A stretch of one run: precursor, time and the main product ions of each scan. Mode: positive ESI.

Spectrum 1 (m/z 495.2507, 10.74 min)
<10%: m/z 336.1336	252.1736	428.1957	337.1362	493.3737	493.1406	180.0787	251.0749	197.1021	265.0845	270.2667	194.0962	209.0844	335.0886	415.3257
10-30%: m/z 267.1002
>30%: m/z 495.2531	335.1299

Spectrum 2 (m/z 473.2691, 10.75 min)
<10%: m/z 245.1161	455.4171	229.0786	271.0963	121.0970	229.0455	200.0479	471.2227	243.1009
10-30%: m/z 417.2028	314.1466	418.2053	259.0958	203.0317	257.0808
>30%: m/z 313.1441	473.2691

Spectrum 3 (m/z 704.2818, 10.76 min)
<10%: m/z 390.1324	368.1503	444.3137	702.4075	702.4613	404.1899	578.5135	577.5261	381.1992	121.1011	375.2558	229.0802	575.5170	323.0791
10-30%: m/z 403.1886	324.0859	313.1413
>30%: m/z 704.2850

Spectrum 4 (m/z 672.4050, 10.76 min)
<10%: m/z 159.1144	432.3189	233.1911	374.2452	133.1027
10-30%: m/z 431.3118	672.4056	349.1393	346.2148	119.0865
>30%: m/z 430.3109

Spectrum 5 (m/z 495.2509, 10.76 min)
<10%: m/z 336.1317	250.1629	125.0957	267.0994	111.0799	337.1421	493.2924	121.1028	237.1124	493.3360	139.0759	185.0565	238.1580	338.1015	450.2740
10-30%: m/z 252.1772
>30%: m/z 495.2528	335.1250

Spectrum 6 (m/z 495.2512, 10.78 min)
<10%: m/z 493.3497	251.0689	265.0853	267.1043	266.1035	267.0844	203.0722	493.2334	229.0833	458.5306	310.1042	217.1160	335.8822	250.1576	252.1721
10-30%: m/z 336.1289
>30%: m/z 495.2516	335.1247

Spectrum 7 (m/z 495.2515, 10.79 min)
<10%: m/z 265.0861	203.0681	337.1391	493.3501
10-30%: m/z 335.1260	336.1289
>30%: m/z 495.2524

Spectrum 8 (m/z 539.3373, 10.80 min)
<10%: m/z 181.0885	266.1548	497.2643	336.1304
10-30%: m/z 496.2549	335.1253	281.0786	196.1134	189.0936	122.0322
>30%: m/z 121.0288	495.2535

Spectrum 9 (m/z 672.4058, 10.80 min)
10-30%: m/z 431.3124	229.0838	440.2478	161.1354	672.4080	345.2382	120.0465	204.1063	350.1494	313.1462	233.1939	670.3607	428.2903	324.1196	346.2426	652.4031
>30%: m/z 430.3102	349.1429

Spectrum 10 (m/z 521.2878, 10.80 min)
<10%: m/z 518.2827	519.3829
10-30%: m/z 268.1716	182.0973	313.1447	197.1150	266.1514	265.0859	267.0648	260.1035	236.1445	237.1398	285.0769	153.0928
>30%: m/z 521.2891	253.1790	519.3339	252.1734

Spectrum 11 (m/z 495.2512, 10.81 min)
10-30%: m/z 336.1304
>30%: m/z 495.2518	335.1259

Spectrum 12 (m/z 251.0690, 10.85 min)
<10%: m/z 208.1075	167.0747	176.9885	182.0967
10-30%: m/z 196.1116	220.1081	177.0538	184.1151	196.0793	126.9679	222.1259	155.0589	122.0620	166.0623	219.1880	194.1329
>30%: m/z 251.0698	168.0801

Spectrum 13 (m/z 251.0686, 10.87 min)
<10%: m/z 131.0019	179.0632	123.0398	182.0959	203.0724	149.0555	120.0755	138.9616	197.1076	217.1949
10-30%: m/z 181.0890	235.1349	195.0701	234.1301	120.0390	202.0517	227.0565
>30%: m/z 251.0708

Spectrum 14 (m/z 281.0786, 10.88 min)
<10%: m/z 193.0913	95.0876	97.0981	212.2096	198.1909	207.0472	257.0286	181.0930	86.0590	180.0802	140.0013	242.0733	133.1015	240.2690
10-30%: m/z 172.0042	265.2474	126.0886
>30%: m/z 281.0815

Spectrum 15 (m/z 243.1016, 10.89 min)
<10%: m/z 187.0372	197.0622	173.0609	183.0856	175.0341	227.0699	185.0582	115.0559	177.0514	202.0606	190.0610
10-30%: m/z 201.0568	213.0542	159.0444	211.0741
>30%: m/z 243.1031	189.0545	131.0500

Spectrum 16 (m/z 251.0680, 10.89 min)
<10%: m/z 139.9873	203.0992	172.9541	177.0441	155.0746	232.1048	236.1150	204.9307	207.1096	180.0813	195.0634	193.0801	229.0416
10-30%: m/z 235.1440	220.1136	196.1113	181.0843
>30%: m/z 251.0712

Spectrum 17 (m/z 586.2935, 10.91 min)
<10%: m/z 327.1600	404.1895	405.1961	473.2669	584.2757	259.0955	310.1056	265.0884	234.1268	81.0311	271.0897
>30%: m/z 586.2927	403.1881

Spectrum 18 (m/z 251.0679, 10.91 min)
10-30%: m/z 184.1087	151.0855	182.0975	234.1353	171.2112	185.1160	218.0908	177.1353	120.0437	167.0702	196.1211	163.0396	165.2060	196.0552
>30%: m/z 251.0695	195.0661	220.1169	235.1334

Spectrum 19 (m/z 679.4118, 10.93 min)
10-30%: m/z 196.1138	302.1034	419.3150	677.3945	349.1460	369.1570	339.1096	676.3305	286.0653	381.2092	350.1464	338.1007	195.1007	326.1089	354.1460
>30%: m/z 679.4111	181.0882	121.0284

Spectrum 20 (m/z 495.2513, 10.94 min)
<10%: m/z 337.1320
10-30%: m/z 336.1300
>30%: m/z 495.2510	335.1257

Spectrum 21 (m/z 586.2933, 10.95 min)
10-30%: m/z 403.1881	583.3552	281.0732	583.3022	340.1265	145.1041	398.3646	105.0679	107.0843	259.0996	175.0366	267.1253	449.3123	426.4653	345.2360	189.0017
>30%: m/z 586.2939	327.1556

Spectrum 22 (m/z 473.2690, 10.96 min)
<10%: m/z 335.1277	259.1003	271.0966	229.0872	273.1104	419.2255	229.0485	161.1347	217.0499
10-30%: m/z 314.1489	257.0808
>30%: m/z 313.1439	471.2526	473.2692

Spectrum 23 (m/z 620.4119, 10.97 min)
<10%: m/z 339.1638	246.0867	252.1742	243.1022
10-30%: m/z 620.4129	245.0829	325.1446	487.1754	499.1751	314.1490	556.2404	567.2414	271.0965	382.2107
>30%: m/z 313.1441	381.2064	555.2404	257.0810

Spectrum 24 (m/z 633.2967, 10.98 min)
<10%: m/z 340.1202	234.1277	503.1978	557.2089	390.1353	233.1180	248.1439	589.2605	310.0731	280.0611	251.1643
10-30%: m/z 588.2563	250.1614	339.1050
>30%: m/z 633.2968	587.2547	338.1028	310.1084

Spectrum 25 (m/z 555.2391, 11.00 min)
10-30%: m/z 487.1794	552.2798	499.1701	381.2084	553.3337	291.1926	376.2493	226.0988
>30%: m/z 375.2505	257.0829	313.1461	555.2371	245.0838	553.3870	251.0701	250.1593	271.0950	327.1539

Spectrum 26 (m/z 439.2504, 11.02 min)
<10%: m/z 312.1512	437.2014	137.0580	437.3405	209.1108	189.1280	437.3133	229.0868	293.1738	123.0478	123.0339	163.1440	109.1012	258.0642	137.1400	199.1111	138.0265
>30%: m/z 439.2499

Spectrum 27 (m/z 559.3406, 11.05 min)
<10%: m/z 339.1585	283.0970	559.3429	383.2145	353.2076	313.1443
10-30%: m/z 325.1438
>30%: m/z 381.2060	382.2110

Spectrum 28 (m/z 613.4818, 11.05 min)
<10%: m/z 336.2596	159.1173	333.2403	81.0710	611.4236	121.1004	595.4623	596.4764	277.2147	259.2057	285.0101	119.0876	328.1854	355.0627	543.4124
10-30%: m/z 133.1009	335.2578
>30%: m/z 613.4776

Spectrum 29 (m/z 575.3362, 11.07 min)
<10%: m/z 339.1611	325.1423	575.3350	353.2108	383.2115	313.1419
10-30%: m/z 349.1411	345.2376
>30%: m/z 381.2048	382.2088

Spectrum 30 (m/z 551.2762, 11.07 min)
<10%: m/z 335.1241	549.4267	313.1380	336.1309	229.0819	327.1619	298.3495	549.3717	203.0735	376.2498	199.1083	548.2536	549.3065	232.1125	285.1101	488.4096
10-30%: m/z 375.2506
>30%: m/z 551.2759

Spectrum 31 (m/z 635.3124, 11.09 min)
<10%: m/z 390.1336	267.0534	182.0977	280.0600	587.2535	253.1773	633.4912
10-30%: m/z 339.1076	340.1154	633.2977	311.1105	196.1104
>30%: m/z 338.1027	635.3124	589.2697	310.1079	590.2725	252.1745

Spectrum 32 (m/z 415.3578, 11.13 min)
<10%: m/z 271.1979	389.0496	193.1246	123.0389	83.0859	329.2675	133.1001	247.1723	413.4044	174.1308	199.1535	147.0781	81.0745	138.1167
10-30%: m/z 243.0639	297.1162	397.3445
>30%: m/z 415.3602

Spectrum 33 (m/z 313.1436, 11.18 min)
<10%: m/z 258.0827	311.1228	213.0503	217.0495	286.0128	228.0470	237.1043	189.0570	244.0658	272.1034	203.0294	286.0742	215.0737
10-30%: m/z 271.0933	215.0374	243.0671
>30%: m/z 313.1464	257.0821

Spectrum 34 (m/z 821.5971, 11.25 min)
<10%: m/z 349.1417	499.2774	250.1639	335.1240	325.1636	243.1730
10-30%: m/z 498.2708
>30%: m/z 821.5967	497.2680

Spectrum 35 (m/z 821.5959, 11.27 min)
<10%: m/z 313.1389	253.1781	499.2812	818.5688	181.0881	197.1353	817.4791	565.3369	135.1134	335.1295	818.6636	595.3057	523.3256	381.2078
10-30%: m/z 498.2640	349.1419
>30%: m/z 821.6016	497.2643

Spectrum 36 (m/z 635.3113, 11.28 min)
<10%: m/z 284.0521	268.0620
10-30%: m/z 252.1750	231.0991	340.1209	175.0389	633.2947	250.1587	339.1077	242.0457	267.0532	590.2758	633.1453
>30%: m/z 633.4848	635.3068	338.1042	589.2728	310.1046

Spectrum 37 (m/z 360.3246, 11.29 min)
<10%: m/z 176.9783	244.0798	300.7225	319.1906	274.0834	83.0879	358.7379	155.0701	162.9074	119.9576	259.0803	308.9039	158.9728	259.1677	243.0653	251.9654
10-30%: m/z 123.0402
>30%: m/z 360.3271

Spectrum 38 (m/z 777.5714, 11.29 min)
<10%: m/z 252.1754	196.1129	576.5409	181.0897	437.1933	182.0961	161.1335	203.1783	475.2916	85.0644	338.3405	445.3304	245.0808	577.5588	243.1089	760.5037	107.0819
>30%: m/z 777.5695

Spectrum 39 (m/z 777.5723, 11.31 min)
<10%: m/z 181.0873	337.2746	598.3581	775.4658	775.5341	169.1264	617.5096	135.1134	119.0835	333.2490	313.1396	577.5317	760.4874	235.1376	615.4991
10-30%: m/z 252.1794	196.1097
>30%: m/z 777.5718

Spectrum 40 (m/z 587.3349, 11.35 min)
<10%: m/z 197.1140	261.2242	285.1220	568.4937	259.1013	119.0890	131.0871	173.1361	219.2151	349.1426	241.1337
10-30%: m/z 311.2592	328.1584	571.4775	569.5033	280.2659
>30%: m/z 587.3347	327.1604

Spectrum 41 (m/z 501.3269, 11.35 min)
<10%: m/z 259.0965
10-30%: m/z 251.1629	234.1268	235.1326	220.1136
>30%: m/z 250.1599

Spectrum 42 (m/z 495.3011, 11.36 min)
<10%: m/z 335.1250	267.1033	250.1639	336.1363	181.0868	493.4066	181.0478	181.1636	161.0604	273.0679	253.0903	131.0354	334.1544	308.1543	251.0691	358.9959
10-30%: m/z 265.0849
>30%: m/z 495.2988

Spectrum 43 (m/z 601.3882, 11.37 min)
<10%: m/z 265.0819	583.4018
10-30%: m/z 599.4464	125.0586	287.1338	288.1240	243.1693	580.3146	310.1082	195.0994	339.1651	251.1056
>30%: m/z 381.2093	345.2420	601.3857	313.1481	382.2097	346.2467

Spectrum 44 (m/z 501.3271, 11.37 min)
<10%: m/z 251.1641	499.2787	218.1046	221.1163	220.1112	336.1222
10-30%: m/z 234.1305	235.1377
>30%: m/z 250.1589

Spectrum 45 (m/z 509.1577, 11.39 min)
<10%: m/z 507.3286	258.0837	284.2664	393.2700	226.9545	507.2947	409.1850	507.4281	147.1182	288.0028	313.2714
10-30%: m/z 299.0901	269.0818	282.0840	507.1703	252.0699
>30%: m/z 281.0785	251.0682

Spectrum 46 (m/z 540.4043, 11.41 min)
<10%: m/z 281.2983	282.2772	537.5427	123.0413
10-30%: m/z 224.1067	248.1431	267.1569	197.1177	522.3968	238.1588	180.0805	282.0772	299.0926	284.1649
>30%: m/z 266.1550	196.1127	281.0785	181.0892

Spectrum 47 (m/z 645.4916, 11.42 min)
<10%: m/z 643.4523	349.1309	643.4955	217.0474	241.0884	229.0954	272.1003	403.1902	105.0671	203.0305	181.0849	257.0827	243.1731	81.0716	519.4067
10-30%: m/z 313.1402	642.4207
>30%: m/z 645.4923

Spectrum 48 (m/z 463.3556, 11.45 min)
<10%: m/z 245.1152	189.0562	423.3277	461.2443	461.2754	272.0620	405.7238	461.3548	155.0111	399.1860	103.9653	259.0884	314.1054	406.2680	447.2522	248.2037	286.1523
>30%: m/z 463.3555

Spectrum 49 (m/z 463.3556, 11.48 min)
<10%: m/z 133.1034	245.1209	461.3679	101.0762	232.0760	460.2820	86.0609	345.2393	375.2779	461.3389	125.0644	337.2798	195.0815	228.0744	119.0903	424.3619
10-30%: m/z 189.0578
>30%: m/z 463.3546

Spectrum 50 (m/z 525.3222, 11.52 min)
<10%: m/z 523.3058	203.0718	265.0836	267.1045	509.3239	266.0829	522.5975	523.3881	299.1602	281.0833	83.0852	107.0878	491.3115	163.0720	185.1347	477.3459	369.2078
>30%: m/z 525.3236

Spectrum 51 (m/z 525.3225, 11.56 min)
<10%: m/z 229.0865	523.2822	523.3942	523.3765	268.1749	196.1127	265.0837	522.6047	281.0829	123.0418	523.6014	267.1055	491.3146	522.4227	183.0476	360.1328	307.2283
>30%: m/z 525.3221

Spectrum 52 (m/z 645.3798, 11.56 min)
<10%: m/z 645.3788	229.0875	215.0366	315.1501
10-30%: m/z 314.1476	257.0798	271.0974
>30%: m/z 313.1439

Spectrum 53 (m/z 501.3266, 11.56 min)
<10%: m/z 229.0869	236.1376	221.1171	443.3194	233.1184
10-30%: m/z 235.1359	251.1631	234.1280	220.1127
>30%: m/z 250.1598

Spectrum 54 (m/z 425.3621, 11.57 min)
<10%: m/z 423.2007	109.1024	137.0601	167.0350	423.2655	225.0602	77.0388	245.0607	314.0997	177.1583	197.0789	129.0957	341.1632	99.0429	409.3150	83.0833	85.0277
>30%: m/z 425.3597

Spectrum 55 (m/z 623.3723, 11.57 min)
<10%: m/z 621.3121	621.3878
10-30%: m/z 404.1901
>30%: m/z 623.3708	403.1883

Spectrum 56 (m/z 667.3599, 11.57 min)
<10%: m/z 272.0516	665.5229
10-30%: m/z 625.3785	665.4562	665.4207	327.1632	346.2382	81.0710	664.5012	426.2795	336.1312
>30%: m/z 667.3607	623.3753	403.1874	624.3748	345.2401	404.1968	335.1269

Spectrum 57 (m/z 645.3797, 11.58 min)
<10%: m/z 315.1478	643.4484	215.0316	271.0845	381.1979	237.1079
10-30%: m/z 645.3826	257.0800
>30%: m/z 313.1436	314.1462

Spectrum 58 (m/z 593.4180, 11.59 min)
<10%: m/z 591.4492	349.1436	244.0726	374.2364	591.5022	375.2511	591.3071	285.1224	525.3315	531.2315	107.0804	321.1358	312.3193	329.2520	95.0890	196.1143
10-30%: m/z 373.2408
>30%: m/z 593.4155

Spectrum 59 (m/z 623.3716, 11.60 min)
<10%: m/z 405.1974	621.3033
10-30%: m/z 404.1942
>30%: m/z 623.3720	403.1880

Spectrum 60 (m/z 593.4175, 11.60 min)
<10%: m/z 375.2516	590.4730	591.4866	591.4183	267.1277	196.1128	333.2179	590.2958	250.1615	329.2449	374.2451	329.1471	231.2124	255.1246
10-30%: m/z 349.1419	373.2347	121.0279
>30%: m/z 593.4201

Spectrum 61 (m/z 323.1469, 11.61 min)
10-30%: m/z 203.0338	294.0736	239.0698	285.1104	165.0700	299.0865	217.0487	193.0495	243.0697	241.0850	271.0935	321.1364	255.0727	183.0804
>30%: m/z 323.1473	297.1108	281.0770	241.0487

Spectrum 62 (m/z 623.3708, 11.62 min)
<10%: m/z 621.3621	621.3206	259.0965	461.2343
10-30%: m/z 404.1893
>30%: m/z 623.3713	403.1884

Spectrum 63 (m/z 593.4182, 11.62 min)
<10%: m/z 591.4102	590.4208	591.2783	349.1336	590.4777	591.3450	229.0858	259.0944	391.2109	591.4889	107.0854	308.1674	220.9905	267.0996	309.1106
10-30%: m/z 373.2360	181.0863
>30%: m/z 593.4191

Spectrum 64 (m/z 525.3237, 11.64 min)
<10%: m/z 522.6021	523.5979	123.0414	291.1570	503.7300	253.1489	122.1468	199.1471	259.0064	388.8582	478.3582	201.1466	235.1770	251.1193	367.2094	203.1804
10-30%: m/z 265.0873
>30%: m/z 525.3197

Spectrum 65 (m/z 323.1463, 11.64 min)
<10%: m/z 265.0872
10-30%: m/z 282.0802	239.0688	241.0505	213.0533	227.0702	255.0659	294.0760	183.0839	299.0920	311.1285	271.0974	215.0689	225.0572	165.0690
>30%: m/z 281.0807	323.1462	297.1098

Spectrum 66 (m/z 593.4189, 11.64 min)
10-30%: m/z 308.1729	198.1267	445.2115	172.0843	311.2923	375.2622	591.4978	590.4697	313.1428	403.1486	308.1466	323.2915
>30%: m/z 591.2748	593.4180	591.4163	349.1426	373.2350	590.4083

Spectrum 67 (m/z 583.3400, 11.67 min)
<10%: m/z 512.2515	494.2416	266.0907	479.2208	327.1673	495.2463	514.2596	341.2430	496.2392	526.2311	497.2430	265.0439	452.1873	545.3406
10-30%: m/z 581.3229	265.0840	513.2602
>30%: m/z 583.3400

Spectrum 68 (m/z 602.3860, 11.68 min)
10-30%: m/z 600.3171	115.0761	113.0578	81.0313	346.2618	281.0811
>30%: m/z 345.2414	349.1448	313.1469	440.2408	381.2067	257.0798	314.1454	599.3290	278.1051	441.2463	599.4560	203.1767

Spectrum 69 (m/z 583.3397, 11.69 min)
<10%: m/z 512.2515	513.2559	266.0885	494.2416	327.1573	495.2456	514.2609	479.2217	497.2298	328.1660	259.0908	161.1305	496.2582	498.2306
10-30%: m/z 265.0827	581.3256
>30%: m/z 583.3406

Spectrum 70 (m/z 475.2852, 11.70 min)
<10%: m/z 203.0351	245.0782	215.0730	315.1493	229.0494	251.0642
10-30%: m/z 314.1473	271.0959	257.0826
>30%: m/z 313.1449

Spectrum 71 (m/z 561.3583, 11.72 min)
10-30%: m/z 333.1091	305.1172	279.1026	321.1131	166.0503	544.3481	525.3284	396.2530	319.1297	397.2479	150.0539	397.2676	192.0938	277.0874	559.3900	545.3583	121.0263
>30%: m/z 543.3483

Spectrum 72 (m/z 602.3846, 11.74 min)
10-30%: m/z 243.1736	313.1458	217.1220	166.0504	150.0557	571.3679
>30%: m/z 440.2460	345.2394	381.2044	349.1421	442.2632	278.1038	602.3849	115.0769	441.2504	121.0278	382.2111	81.0716

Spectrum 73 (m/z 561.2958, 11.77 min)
<10%: m/z 559.5020	559.4263	559.2757	166.0322	381.2050	405.1970	334.2170	416.7274	162.0288	281.0829	204.0441	305.1206	421.1992	397.2567	295.7809
10-30%: m/z 404.1965
>30%: m/z 561.2979	403.1887

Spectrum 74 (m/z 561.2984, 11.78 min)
<10%: m/z 405.1942	559.5074	150.0578	129.0755	381.2055
10-30%: m/z 404.1913
>30%: m/z 561.2974	403.1873

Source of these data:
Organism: Citrus sinensis
MS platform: maXis 4G
Preparation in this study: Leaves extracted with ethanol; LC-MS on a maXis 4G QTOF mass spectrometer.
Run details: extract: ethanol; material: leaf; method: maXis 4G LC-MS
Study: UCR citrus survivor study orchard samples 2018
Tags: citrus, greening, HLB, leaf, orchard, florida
